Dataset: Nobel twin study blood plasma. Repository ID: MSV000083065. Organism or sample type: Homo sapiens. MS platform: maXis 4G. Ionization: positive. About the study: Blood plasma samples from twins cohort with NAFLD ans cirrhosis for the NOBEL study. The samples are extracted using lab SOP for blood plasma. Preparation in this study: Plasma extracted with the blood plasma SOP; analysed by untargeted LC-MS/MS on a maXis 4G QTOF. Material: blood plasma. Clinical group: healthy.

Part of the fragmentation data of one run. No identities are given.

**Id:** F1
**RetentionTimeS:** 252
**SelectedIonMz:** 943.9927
943.9998|100
747.9308|11
372.9700|9
170.1214|8
407.9987|8
797.1800|7
175.9921|7
365.1407|7
471.1801|7
480.7907|7
741.7337|7
708.7094|7
294.8189|6
602.8432|6
178.9526|6
809.8215|6
390.8160|6
300.8732|6
741.0907|6
297.0661|5
617.0836|5
752.5181|5
760.9790|5
138.0550|5
147.0821|5
297.1015|5
397.0251|5
413.8678|5
732.1631|5
739.0473|5
761.9791|5
80.9469|5
148.0729|5
264.8300|5
703.1733|5
902.8943|5

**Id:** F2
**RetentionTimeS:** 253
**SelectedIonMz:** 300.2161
300.2180|100
272.1578|18
229.0816|18
241.1412|17
244.0342|16
283.1014|16
145.0505|16
115.0688|14
212.1405|13
84.0877|12
174.1524|12
247.0763|12
282.1597|12
202.1133|11
275.1239|11
265.2484|10
174.9928|10
181.0239|10
242.0481|10
127.0398|9
201.0798|9
276.8768|9
113.0583|9
167.0419|9
209.9845|9
192.9230|8
263.0047|8
199.0481|8
270.0169|8
298.2391|8
111.1166|8
139.1125|8
275.2566|7
258.2487|7
270.1053|7
85.0299|7

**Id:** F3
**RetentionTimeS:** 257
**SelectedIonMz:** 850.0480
808.0032|100
850.0573|18
808.9995|15
299.9289|8
675.9778|8
809.9988|5
175.9874|4
733.3886|4

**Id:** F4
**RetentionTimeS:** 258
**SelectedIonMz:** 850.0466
808.0026|100
809.0073|17
850.0540|16
675.9753|6
175.9919|5
248.9187|5
337.9501|5
727.1160|4
299.9295|4
676.9703|4

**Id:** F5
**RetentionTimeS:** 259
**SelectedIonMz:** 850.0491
807.9990|100
850.0502|21
808.9991|16
675.9952|7
227.9280|5
807.9037|5
451.9520|4

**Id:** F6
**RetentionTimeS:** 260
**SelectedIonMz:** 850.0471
807.9996|100
809.0059|17
850.0453|15
299.9261|10
675.9880|8
245.9379|7
248.9104|5
225.9305|4
543.9554|4

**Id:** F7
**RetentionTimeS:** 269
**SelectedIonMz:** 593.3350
344.1697|100
593.3265|86
343.1656|76
345.1851|26
591.3210|20
225.1412|18
329.2200|17
333.0760|17
467.2374|17
327.0296|16
571.1168|15
460.0202|15
136.0771|15
414.9501|14
224.0359|13
432.9188|13
370.9092|13
468.2609|13
526.5274|13
326.1074|12
487.2282|12
175.0875|12
239.0607|12
479.8806|12
321.9315|11
331.9352|11
371.9671|11
521.0768|11
261.1360|11
343.0861|11
579.5435|11
208.9263|10
221.0065|10
479.0741|10
271.1585|10
282.9715|10

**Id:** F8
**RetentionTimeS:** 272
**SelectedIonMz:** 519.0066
498.4844|100
507.5000|53
489.5860|22
463.2040|21
473.2389|20
384.0516|19
445.9323|19
306.9042|19
231.0338|18
460.5053|18
285.0648|16
336.8146|16
506.2896|16
301.1543|15
424.9815|15
464.0787|15
173.9931|14
340.9802|14
369.0500|14
381.7517|14
424.4834|14
492.9403|14
234.9870|13
381.0851|13
508.0051|12
250.9128|12
516.5005|12
329.0390|11
357.9803|11
388.1804|11
439.0011|11
446.8113|11
475.8789|11
212.9766|10
249.0953|10
382.9076|10

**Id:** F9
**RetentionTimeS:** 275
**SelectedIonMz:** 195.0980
135.0451|100
195.0975|66
107.0495|63
139.0759|37
156.8895|28
85.0619|25
143.0453|25
95.0557|24
139.0376|23
138.0635|20
177.1308|20
152.9707|15
154.9391|14
163.9385|11
151.0556|10
175.9398|10
157.0151|7

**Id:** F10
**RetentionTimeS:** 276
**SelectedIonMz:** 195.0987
195.1004|100
135.0456|88
82.0274|66
150.0077|48
138.0672|36
129.0511|35
108.9618|31
177.0291|30
125.0811|29
191.0218|27
172.9793|27
114.9049|26
160.1214|26
179.0946|26
134.0735|25
134.9204|25
134.8906|23
122.0136|23
149.0228|23
152.9459|21
179.0652|20
185.0883|19

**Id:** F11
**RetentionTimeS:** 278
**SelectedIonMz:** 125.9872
84.9611|100
110.9976|13
116.9808|11
102.9455|10
120.9805|9
81.0685|5

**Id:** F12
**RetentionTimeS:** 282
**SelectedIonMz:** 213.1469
213.1462|100
169.0172|13
172.9579|12
95.0735|9
125.9883|9
166.0062|8
110.0689|7
155.0802|7
91.9552|7
150.9382|6
195.1416|6
143.0746|6
164.0430|6
131.9320|6
176.0151|6
167.0158|5
84.9616|5
190.9688|5
98.9759|5
99.0033|5
165.9531|5
123.0793|4
134.9639|4
139.0759|3
166.1717|3
143.9963|2
149.0944|2

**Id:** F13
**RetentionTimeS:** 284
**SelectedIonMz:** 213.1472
213.1469|100
123.0801|18
143.9956|18
84.9602|17
174.0158|13
159.0504|12
162.0065|11
125.9855|11
188.0563|10
172.9574|9
90.9022|9
101.9816|9
159.1231|8
209.0798|8
155.0703|7
134.9815|6
195.1361|6
151.0054|5
147.9430|5
152.9046|5
131.0033|3
195.1086|3

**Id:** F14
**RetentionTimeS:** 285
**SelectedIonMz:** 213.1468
213.1470|100
149.9413|31
171.0349|27
154.1243|18
173.9613|13
128.0443|13
125.9851|12
143.9952|11
191.0252|11
83.0880|10
128.0692|10
159.0211|10
199.0605|10
84.9480|9
109.0996|9
146.9437|9
194.1019|9
132.8937|8
131.9266|5
161.1291|5

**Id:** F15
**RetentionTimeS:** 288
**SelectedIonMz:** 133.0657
133.0647|100
86.0968|27
105.0740|12
114.9528|8
90.9007|8
79.0529|7
121.9926|6
113.9641|5
92.0232|3

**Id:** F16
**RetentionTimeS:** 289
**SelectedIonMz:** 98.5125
87.0051|100
96.0095|45
78.0247|21
94.0315|18
82.9974|14
88.0813|10
78.0864|6
95.0106|6
77.9974|5

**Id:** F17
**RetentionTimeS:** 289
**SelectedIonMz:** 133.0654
133.0656|100
87.1032|9
86.0969|8
110.0079|8
106.0217|8
113.9617|7

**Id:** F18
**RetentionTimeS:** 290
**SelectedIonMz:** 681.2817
299.1389|100
429.1608|56
286.1383|19
300.1428|11
224.1074|10
574.3348|9
441.7304|9
373.2090|9
430.1643|9
649.2433|9
282.1139|8
595.3690|8
609.8702|8
221.0887|8
461.2381|8
210.0842|8
264.1245|8
428.9678|8
650.2685|8
285.1254|8
608.5624|7
195.0991|7
655.0024|7
222.0866|7
512.9453|7
427.1849|7
211.1191|7
235.1273|7
370.1644|7
469.0490|7
679.3655|7
179.0773|6
210.9683|6
170.1010|6
330.1711|6
429.2477|6

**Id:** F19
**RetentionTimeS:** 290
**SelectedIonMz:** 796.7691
314.1736|100
129.1000|71
243.1344|66
153.0993|65
316.1349|47
427.2537|43
215.1382|43
298.1168|42
229.1003|41
201.1061|39
317.1514|39
169.1336|28
399.2642|28
261.1608|27
206.0961|25
413.2924|25
660.7714|25
725.5507|25
268.2292|24
296.1594|24
448.9780|24
316.1789|22
257.1646|22
211.1096|22
315.1743|21
603.7995|21
525.0631|21
326.1644|20
227.1003|20
572.2576|20
640.9028|20
741.4429|20
209.1001|19
344.2000|19
358.2109|19
785.0328|19

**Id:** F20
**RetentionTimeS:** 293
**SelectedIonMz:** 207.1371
207.1367|100
182.9694|12
189.0774|11
107.0510|10
167.0392|10
83.0871|8
125.9819|8
112.0833|7
192.0849|7
120.9820|6
165.1152|6
125.9446|6
149.0180|6
84.9621|6
146.0091|5
190.0956|5
139.0751|5
162.0037|4

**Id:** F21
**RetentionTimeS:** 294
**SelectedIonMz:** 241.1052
241.1067|100
138.9915|15
131.9699|15
125.1033|13
79.0560|12
223.0660|12
124.0686|11
151.1501|11
219.0267|11
88.9362|11
141.9610|11
151.0232|11
166.0169|8
204.7848|8
235.0851|8
127.9596|7
150.0311|7
173.0208|7
173.1094|6
226.9655|6
202.0354|5
172.9958|5

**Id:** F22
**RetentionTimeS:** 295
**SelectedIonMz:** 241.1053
241.1048|100
141.9604|12
185.9910|10
219.0156|9
82.9469|8
139.9925|8
189.0626|8
129.9833|7
131.9751|7
190.0345|7
159.9794|6
194.9021|6
169.0819|6
200.0481|6
223.1702|5
211.9387|5
224.1539|5
112.9877|5
130.9812|5
216.9419|5
135.1121|5
177.9778|5
186.9867|5
228.0188|5
154.9850|4
195.1410|4
211.1281|4
158.9713|4
182.0867|4
200.9977|4
145.1000|4
170.9409|4
213.0679|4
231.0462|4
80.9498|3
186.1157|3

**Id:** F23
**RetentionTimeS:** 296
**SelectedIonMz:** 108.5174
87.0055|100
96.0101|89
77.9967|51
98.0169|40
94.0113|38
77.0034|32
106.0129|27
86.0083|26

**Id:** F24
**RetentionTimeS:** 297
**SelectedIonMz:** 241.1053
241.1054|100
189.9991|20
202.0999|17
128.9674|15
165.0536|15
196.9864|15
141.9606|13
113.9653|12
159.9770|12
203.0243|12
111.0811|11
179.0710|11
145.9681|10
189.0077|10
196.9234|10
181.0449|10
156.1422|10
199.0627|9
148.9310|8
209.9814|8
223.1367|8
183.0317|8
97.9711|8
224.0977|7
159.0804|5
195.9973|5
149.9420|4

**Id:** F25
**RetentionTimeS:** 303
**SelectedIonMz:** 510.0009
443.1439|100
331.1951|42
508.1769|26
80.9489|26
175.9945|23
265.1128|20
476.1558|19
484.1891|19
286.0356|18
410.9852|18
468.8358|18
227.8723|17
302.9958|16
182.9272|16
390.0310|16
177.0872|16
266.0685|16
450.4265|16
114.9651|15
142.9423|14
214.0849|14
284.9275|14
337.0886|14
345.1417|14
234.1949|13
446.7749|13
480.1256|13
503.1698|13
164.9253|13
237.1024|13
343.1904|13
160.9451|13
227.0730|13
504.1814|13
364.1752|12
444.1361|12

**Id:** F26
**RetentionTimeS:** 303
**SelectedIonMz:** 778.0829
693.9888|100
740.9993|35
247.8924|23
775.8890|21
226.9573|20
132.0813|20
272.2086|19
592.0551|19
225.9361|19
250.9423|19
328.1477|19
717.9574|18
281.9465|18
736.0281|17
428.6599|17
727.0820|17
451.1514|16
171.0897|16
554.7565|15
381.2268|15
694.9786|15
261.1598|14
412.8928|14
116.0679|14
248.9173|14
513.3301|14
624.0348|14
685.4887|14
445.2360|14
482.8292|14
551.2401|14
643.1049|14
774.2532|14
228.1729|13
410.8517|13
437.2607|13

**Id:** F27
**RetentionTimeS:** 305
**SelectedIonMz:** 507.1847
443.1397|100
444.1441|34
459.1166|20
213.9725|19
329.1746|15
441.1021|14
271.2056|13
461.1559|13
464.1157|12
234.9510|11
229.9462|10
484.1689|10
445.1405|10
113.9674|9
466.1398|9
343.1355|9
461.1215|9
485.1600|9
230.9857|8
485.0718|8
254.1960|8
211.9355|8
177.9517|7
505.2082|7
253.1949|7
131.9728|7
232.9780|7
131.0817|6
172.9390|6
99.9904|6
345.1695|6
462.1642|6
195.9542|5
190.9514|5
384.1617|5
447.1757|5

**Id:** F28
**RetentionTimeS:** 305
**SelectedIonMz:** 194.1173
194.1203|100
170.9711|16
135.0487|16
116.9990|8
121.0997|8
176.9614|8
137.0026|8
132.8915|5
179.9663|4
142.0335|3

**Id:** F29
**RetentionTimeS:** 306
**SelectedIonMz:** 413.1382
142.9398|100
253.1780|30
328.1591|20
413.1409|19
197.1250|18
191.9666|15
99.0828|13
161.0529|13
169.0994|13
81.0677|13
232.1016|13
273.0796|13
175.1474|13
324.2108|12
176.1206|12
184.0545|12
214.1639|12
223.0312|12
158.0217|12
254.1970|12
256.8771|11
372.0131|11
411.2168|11
259.1276|11
271.0878|11
299.1343|11
396.1734|11
152.0478|10
240.1266|10
162.0999|10
228.8620|10
312.1205|10
411.1730|10
157.0992|9
195.1515|9
406.8445|9

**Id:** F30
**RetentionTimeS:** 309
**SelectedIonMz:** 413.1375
142.9373|100
317.6610|22
115.0371|20
165.9921|18
273.0288|17
288.2030|17
353.9174|16
411.2976|16
337.2566|16
291.1007|15
95.0899|15
99.0796|15
232.9329|15
311.2127|14
328.9212|14
271.2111|14
131.0010|13
331.2184|13
392.8634|13
360.8535|13
341.0757|13
356.7882|13
226.9444|12
314.8855|12
339.2259|12
144.9315|12
207.1051|12
225.0760|12
274.9406|12
287.0352|12
292.9510|12
173.0260|11
218.0360|11
315.0567|11
327.9627|11
261.0898|11

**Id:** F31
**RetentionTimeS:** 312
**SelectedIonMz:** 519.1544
271.0832|100
253.0792|63
519.1532|54
235.0609|50
507.4990|42
475.1580|37
281.1376|29
431.1741|29
489.4060|27
239.0729|27
163.0428|24
223.0919|20
209.8968|19
395.4844|19
503.8487|18
510.0088|18
161.0268|17
517.3134|17
253.0520|16
233.0458|15
449.1966|15
118.0848|14
317.1029|14
297.0072|14
487.1157|14
122.9784|13
181.0578|13
217.0739|13
444.1496|13
181.0840|13
273.0860|13
307.0676|13
346.2376|13
207.0684|12
257.0976|12
155.0320|12

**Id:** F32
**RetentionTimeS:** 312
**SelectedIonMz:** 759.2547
519.1572|100
253.0746|91
271.0845|88
235.0644|74
520.1594|41
537.1630|40
315.0763|39
475.1586|31
272.0933|21
236.0666|19
297.0726|17
538.1679|15
227.0960|14
285.0650|14
163.0422|12
523.1431|12
269.0722|12
181.0616|10
254.0707|10
509.0712|9
185.0457|9
86.0957|9
476.1754|9
307.1071|9
223.0964|8
184.0759|8
257.0648|8
518.8747|7
479.1690|7
407.0839|7
477.1490|7
603.5671|7
642.9589|7
95.0850|6
181.0877|6
226.0150|6

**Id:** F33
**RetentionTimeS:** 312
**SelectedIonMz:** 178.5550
152.0471|100
145.0524|63
137.0400|56
153.0558|53
163.0781|53
93.0721|49
175.0343|49
135.0826|43
155.0038|42
166.0569|42
119.0510|39
154.0547|36
152.0732|35
99.0437|30
119.0849|30
155.0580|30
105.0096|23
95.0487|23

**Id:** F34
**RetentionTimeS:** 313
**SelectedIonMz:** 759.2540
271.0845|100
519.1544|65
253.0734|40
537.1657|28
235.0632|26
520.1625|25
199.0648|17
236.0689|16
315.0792|15
297.0627|14
431.1879|14
475.1677|14
734.2766|11
364.9457|8
653.3859|8
273.2253|8
523.1548|8
668.7137|8
561.1846|8
595.0988|8
422.0695|7
209.0898|7
125.0270|7
162.0301|7
290.2502|7
240.1384|7
536.0886|7
155.0822|7
646.0277|7
271.0434|6
611.1909|6
261.0593|6
489.0417|6
618.2909|6
622.5928|6
592.9293|6

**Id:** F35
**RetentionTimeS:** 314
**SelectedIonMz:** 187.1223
187.1225|100
163.0260|19
156.0325|17
145.0009|15
128.9580|12
128.9991|12
146.9599|12
181.9581|11
127.9398|11
181.0184|11
84.9612|11
162.0346|11
83.0874|10
142.0150|10
153.0070|10
168.9226|10
114.9574|8
144.0955|8
165.0724|8
116.9848|8
166.9586|8
132.9682|7
109.0698|7
161.9964|7
135.9461|6
169.0819|6
162.1917|4

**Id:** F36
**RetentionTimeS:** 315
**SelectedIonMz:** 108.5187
87.0054|100
96.0085|42
86.0072|21
89.0097|13
98.0160|9
78.0003|7
95.0112|6
88.0092|5
88.0223|5
97.9167|5
105.0135|4

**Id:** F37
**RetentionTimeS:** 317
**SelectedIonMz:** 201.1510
201.1511|100
155.0712|44
158.9574|35
126.0383|23
185.9959|22
85.0628|17
125.1359|17
129.0644|17
154.9586|15
141.9567|15
155.9706|15
159.9671|15
99.0461|14
146.9603|14
97.0638|13
107.9738|13
141.1255|12
164.9855|12
185.1198|12
146.1271|11
161.0083|11
189.0478|10
167.0282|8
166.9880|7
156.9691|5

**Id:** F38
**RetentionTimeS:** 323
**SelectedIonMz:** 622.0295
622.0305|100
540.0059|11
227.9289|5
225.9307|5
475.9928|5
269.9359|4
228.9176|4
558.0221|4
267.9391|4
245.9347|4
393.9634|4
309.9518|4
373.9659|3
477.9846|3
247.9314|3
210.9202|3
288.9377|3
413.9765|3
311.9474|3
331.9529|3
168.9731|3
290.9352|2
244.9431|2
212.9159|2
333.9496|2
254.9372|2
241.9411|2
248.9161|2
329.9599|2
191.9589|2
158.9806|2
363.1426|2
465.0739|2
265.9436|2
455.9943|2
185.9854|2

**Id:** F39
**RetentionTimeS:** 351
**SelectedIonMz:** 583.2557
583.2628|100
297.1182|54
254.1340|12
254.1032|12
313.1236|10
137.1383|10
183.0634|10
235.1345|9
310.7628|9
517.8326|9
238.1129|9
277.8765|9
279.1188|9
239.1227|8
192.9798|8
237.0916|8
409.3104|8
196.8954|8
314.8723|8
401.9302|8
421.9693|8
451.2255|7
300.1491|7
478.1493|7
567.8602|7
187.1116|7
358.1300|7
209.1048|7
269.0914|7
417.2184|7
271.1330|7
478.9628|7
566.2799|6
284.1097|6
410.2682|6
415.1549|6

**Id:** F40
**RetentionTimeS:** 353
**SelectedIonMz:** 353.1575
353.1535|100
102.0589|16
189.7777|14
332.2145|13
289.0421|12
79.0560|12
174.9807|11
184.9867|11
192.0651|11
109.0994|10
248.1112|10
169.0489|10
351.1850|10
84.9966|10
236.9817|9
245.8988|9
207.0143|9
284.9407|9
317.0298|9
235.1119|8
224.9154|8
151.1483|8
168.0733|6
153.1110|6
256.2156|5
291.8611|4
